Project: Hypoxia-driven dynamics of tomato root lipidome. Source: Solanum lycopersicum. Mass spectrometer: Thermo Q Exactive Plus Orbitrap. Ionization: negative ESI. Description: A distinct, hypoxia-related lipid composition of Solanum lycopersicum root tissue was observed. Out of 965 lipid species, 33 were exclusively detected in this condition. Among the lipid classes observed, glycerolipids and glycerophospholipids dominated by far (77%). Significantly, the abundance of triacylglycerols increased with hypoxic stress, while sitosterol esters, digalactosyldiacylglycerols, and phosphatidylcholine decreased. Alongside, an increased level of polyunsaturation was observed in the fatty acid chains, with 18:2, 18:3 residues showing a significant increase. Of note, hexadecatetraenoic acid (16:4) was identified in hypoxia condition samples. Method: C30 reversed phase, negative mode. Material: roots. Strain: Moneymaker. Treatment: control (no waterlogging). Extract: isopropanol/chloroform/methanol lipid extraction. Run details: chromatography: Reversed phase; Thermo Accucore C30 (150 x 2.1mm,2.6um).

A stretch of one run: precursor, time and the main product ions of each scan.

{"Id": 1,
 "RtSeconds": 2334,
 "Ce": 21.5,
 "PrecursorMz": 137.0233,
 "mz": [137.0231, 126.1545, 93.0330, 70.9392],
 "abundance": [100, 17, 66, 78]}

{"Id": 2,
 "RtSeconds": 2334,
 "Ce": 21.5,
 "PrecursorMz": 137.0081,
 "mz": [93.0331, 70.9371],
 "abundance": [100, 91]}

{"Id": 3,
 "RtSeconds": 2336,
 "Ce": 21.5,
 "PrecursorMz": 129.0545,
 "mz": [129.0543, 101.0230, 99.9244, 85.0279, 84.9837, 84.9371, 76.0180],
 "abundance": [43, 41, 100, 48, 58, 23, 18]}

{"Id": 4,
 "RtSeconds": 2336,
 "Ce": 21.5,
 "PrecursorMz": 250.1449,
 "mz": [250.1448, 246.0591, 225.7943, 204.9797, 147.8931, 103.9188, 101.9056, 100.8792, 89.0598, 71.0528, 71.0495, 71.0450, 68.9944],
 "abundance": [100, 3, 3, 5, 3, 6, 2, 2, 3, 6, 7, 6, 2]}

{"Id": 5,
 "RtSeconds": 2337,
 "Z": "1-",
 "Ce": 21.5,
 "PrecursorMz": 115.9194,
 "mz": [115.9194, 99.9244],
 "abundance": [100, 12]}

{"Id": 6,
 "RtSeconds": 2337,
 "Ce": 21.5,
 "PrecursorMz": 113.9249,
 "mz": [113.9249, 97.9299, 70.0283, 69.9976, 68.9942],
 "abundance": [100, 14, 1, 9, 11]}

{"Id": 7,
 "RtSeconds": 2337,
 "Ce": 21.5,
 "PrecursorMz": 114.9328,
 "mz": [114.9328, 99.9244, 97.9299, 68.9943],
 "abundance": [100, 77, 12, 5]}

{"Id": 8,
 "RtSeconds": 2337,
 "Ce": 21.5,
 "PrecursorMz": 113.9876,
 "mz": [113.9876, 105.9006, 97.9299, 85.0189, 81.0302, 69.9976, 68.9942],
 "abundance": [13, 5, 91, 5, 6, 77, 100]}

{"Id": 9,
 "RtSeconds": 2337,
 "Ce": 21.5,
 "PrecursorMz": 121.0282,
 "mz": [121.0283, 94.0281, 67.0982],
 "abundance": [100, 10, 5]}

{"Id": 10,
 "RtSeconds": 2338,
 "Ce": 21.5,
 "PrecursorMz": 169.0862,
 "mz": [169.0863, 136.1820, 126.0992, 125.0959, 125.0595, 71.0519, 71.0487, 71.0442],
 "abundance": [35, 4, 4, 100, 5, 9, 18, 8]}

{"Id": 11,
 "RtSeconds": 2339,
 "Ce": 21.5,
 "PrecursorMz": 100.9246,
 "mz": [100.9665, 100.9322, 100.9246, 100.9010, 99.9244],
 "abundance": [1, 100, 26, 1, 30]}

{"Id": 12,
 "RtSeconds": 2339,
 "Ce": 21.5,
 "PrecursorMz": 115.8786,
 "mz": [115.8808, 99.9244, 70.5084],
 "abundance": [5, 100, 12]}
